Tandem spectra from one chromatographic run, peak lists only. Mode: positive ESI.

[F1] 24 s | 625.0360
331.954 [1], 393.971 [2], 413.977 [1], 415.972 [2], 455.988 [2], 475.993 [2], 477.988 [4], 540.006 [11], 541.008 [2], 558.017 [3], 622.029 [100], 623.032 [18]

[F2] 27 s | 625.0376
331.953 [1], 351.960 [1], 393.970 [2], 413.978 [2], 415.974 [2], 455.989 [2], 475.994 [3], 477.991 [4], 540.006 [11], 541.008 [1], 558.017 [4], 622.029 [100], 623.032 [18]

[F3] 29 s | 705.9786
602.024 [15], 644.011 [100], 645.008 [10], 685.976 [6], 705.982 [13]

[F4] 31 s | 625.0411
331.954 [1], 393.971 [2], 413.978 [1], 415.973 [2], 455.988 [2], 475.993 [2], 477.989 [4], 540.006 [11], 541.010 [2], 558.016 [4], 622.029 [100], 623.032 [17]

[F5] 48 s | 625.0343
331.953 [1], 351.960 [1], 393.971 [2], 413.977 [2], 415.972 [1], 455.988 [2], 475.994 [2], 477.989 [5], 540.006 [11], 541.010 [2], 558.017 [3], 622.029 [100], 623.032 [18]

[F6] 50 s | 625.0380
331.955 [1], 393.971 [2], 413.978 [1], 415.974 [2], 455.988 [2], 475.993 [2], 477.990 [4], 540.006 [11], 541.008 [1], 558.017 [4], 622.029 [100], 623.032 [18]

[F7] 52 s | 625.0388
331.954 [2], 351.959 [1], 393.971 [2], 413.979 [2], 415.974 [2], 455.988 [2], 475.992 [3], 477.990 [4], 540.006 [12], 541.008 [2], 558.017 [4], 622.029 [100], 623.032 [18]

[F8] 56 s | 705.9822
582.028 [6], 602.017 [15], 603.033 [5], 644.014 [100], 645.011 [15], 705.981 [33]

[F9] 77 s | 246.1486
79.054 [2], 96.081 [5], 114.092 [3], 124.059 [2], 130.051 [3], 133.065 [17], 136.073 [100], 142.070 [14], 151.075 [49], 152.038 [15], 154.084 [3], 160.080 [23], 162.074 [2], 170.049 [24], 188.058 [8], 189.064 [3], 206.068 [7]

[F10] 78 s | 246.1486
96.082 [6], 114.092 [10], 133.064 [12], 136.073 [100], 137.074 [3], 142.070 [17], 151.076 [45], 152.039 [13], 154.085 [3], 160.080 [32], 170.049 [24], 188.059 [10], 189.062 [2], 190.106 [2], 199.113 [3], 206.070 [3], 216.056 [2]

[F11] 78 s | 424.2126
84.958 [3], 152.038 [4], 170.046 [5], 188.060 [4], 198.043 [95], 199.047 [12], 206.067 [3], 216.054 [100], 217.057 [9], 234.064 [42], 235.068 [4], 236.073 [1], 265.124 [8], 283.136 [8], 284.147 [2], 301.142 [8], 311.127 [41], 312.131 [6], 329.138 [14], 330.137 [1]

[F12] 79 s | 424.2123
84.960 [13], 152.037 [2], 170.048 [5], 171.051 [2], 188.060 [5], 198.044 [100], 199.045 [9], 216.054 [100], 217.059 [11], 234.065 [40], 235.071 [3], 265.121 [14], 266.125 [5], 283.136 [12], 284.132 [3], 285.138 [2], 301.143 [12], 302.144 [2], 311.129 [53], 312.132 [7], 329.139 [21], 330.140 [5]

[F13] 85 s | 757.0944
136.072 [14], 140.066 [5], 602.020 [5], 644.011 [100], 645.013 [20], 646.021 [8]

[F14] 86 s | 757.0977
136.073 [20], 644.011 [100], 645.014 [20]

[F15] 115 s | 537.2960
249.155 [7], 265.121 [14], 283.133 [14], 301.141 [18], 311.128 [100], 312.130 [12], 313.131 [5], 329.138 [54], 330.142 [8], 491.285 [21]

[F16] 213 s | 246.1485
109.077 [2], 148.006 [9], 165.033 [5], 166.017 [8], 174.104 [9], 178.093 [4], 183.044 [4], 183.108 [11], 184.028 [6], 187.100 [4], 192.115 [3], 193.101 [2], 196.108 [3], 197.127 [3], 201.055 [2], 201.126 [8], 202.104 [3], 206.129 [3], 210.132 [11], 214.120 [3], 215.133 [6], 219.134 [20], 224.137 [4], 228.138 [61], 229.142 [2], 237.143 [100], 238.144 [5], 246.149 [50]

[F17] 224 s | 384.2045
133.086 [13], 259.113 [10], 381.698 [26], 384.205 [100]

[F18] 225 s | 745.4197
705.983 [5], 745.420 [100]

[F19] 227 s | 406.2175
110.012 [6], 133.085 [7], 177.110 [4], 233.070 [4], 381.701 [4], 406.217 [100]

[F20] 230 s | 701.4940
644.013 [1], 701.494 [100]

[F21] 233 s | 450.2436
89.061 [6], 277.093 [3], 447.228 [4], 447.733 [4], 450.244 [100]

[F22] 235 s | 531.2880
349.186 [4], 528.278 [7], 528.782 [6], 531.287 [100]

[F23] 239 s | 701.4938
701.493 [100]

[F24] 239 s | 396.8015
113.109 [8], 114.091 [100], 115.094 [14], 134.982 [10], 171.097 [6], 209.165 [41], 210.146 [6], 210.172 [7], 226.193 [25], 227.175 [8], 228.159 [30], 265.079 [13], 322.252 [21], 323.248 [9], 340.256 [5], 341.250 [5], 342.255 [5]

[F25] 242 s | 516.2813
133.082 [4], 450.545 [3], 513.274 [6], 514.277 [4], 516.281 [100]

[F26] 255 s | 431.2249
243.123 [4], 431.225 [100]

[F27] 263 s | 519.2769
519.278 [100]

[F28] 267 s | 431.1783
124.937 [14], 142.948 [1], 185.115 [4], 287.063 [13], 288.069 [1], 431.178 [100]

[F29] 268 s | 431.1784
124.937 [16], 185.115 [5], 287.063 [14], 288.067 [1], 431.178 [100]

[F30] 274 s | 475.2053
124.937 [4], 287.063 [5], 331.089 [8], 475.206 [100]

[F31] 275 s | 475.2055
474.330 [100], 475.207 [36], 475.339 [15]

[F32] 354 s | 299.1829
88.077 [28], 102.092 [35], 106.087 [26], 253.175 [22], 258.276 [39], 284.293 [85], 299.183 [100]

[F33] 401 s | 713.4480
200.953 [4], 713.445 [100]

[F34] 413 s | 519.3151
227.203 [11], 519.314 [100]

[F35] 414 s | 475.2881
90.977 [4], 200.951 [5], 227.198 [11], 228.202 [4], 473.349 [10], 475.288 [100]

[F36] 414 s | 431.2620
158.964 [11], 227.203 [40], 429.316 [13], 431.262 [100]

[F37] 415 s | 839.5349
226.952 [1], 227.199 [1], 707.457 [2], 708.466 [1], 839.535 [100]

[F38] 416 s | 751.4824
751.481 [100]

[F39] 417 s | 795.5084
462.815 [2], 663.431 [8], 664.451 [3], 795.509 [100]

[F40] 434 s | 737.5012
128.951 [5], 200.949 [4], 216.917 [3], 226.949 [2], 737.503 [100]

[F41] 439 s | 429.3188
90.977 [2], 158.961 [4], 226.949 [3], 311.293 [100], 312.296 [20], 313.301 [3], 429.318 [97]

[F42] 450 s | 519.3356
128.954 [4], 200.952 [4], 516.327 [6], 517.316 [6], 519.332 [100]

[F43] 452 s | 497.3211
90.977 [7], 158.961 [5], 226.951 [3], 497.319 [100]

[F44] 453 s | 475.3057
475.306 [100]

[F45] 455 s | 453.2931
453.293 [100]

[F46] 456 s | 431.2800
90.978 [8], 158.964 [11], 311.296 [7], 428.782 [6], 431.278 [100]

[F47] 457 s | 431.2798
90.977 [29], 103.076 [6], 158.966 [11], 311.295 [12], 431.280 [100]

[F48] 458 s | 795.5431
795.545 [100]

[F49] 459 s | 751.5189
226.949 [1], 751.518 [100]

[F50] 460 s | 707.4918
707.492 [100]

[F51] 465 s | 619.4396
125.993 [1], 274.930 [1], 289.943 [1], 331.954 [2], 333.949 [1], 351.958 [1], 353.957 [1], 393.970 [2], 413.978 [2], 415.973 [2], 455.985 [3], 475.994 [2], 477.990 [5], 540.007 [12], 541.011 [1], 558.017 [4], 619.439 [100]

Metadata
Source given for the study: Marine Sediment
Instrument: impact
Study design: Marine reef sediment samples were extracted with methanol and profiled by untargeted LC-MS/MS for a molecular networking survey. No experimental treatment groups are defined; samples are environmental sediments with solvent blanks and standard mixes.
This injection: material: marine reef sediment; method: C18 RP-UHPLC, positive mode, Bruker maXis Impact; extract: 50% methanol
Title: SEED Sediment Samples Dec 2018
Repository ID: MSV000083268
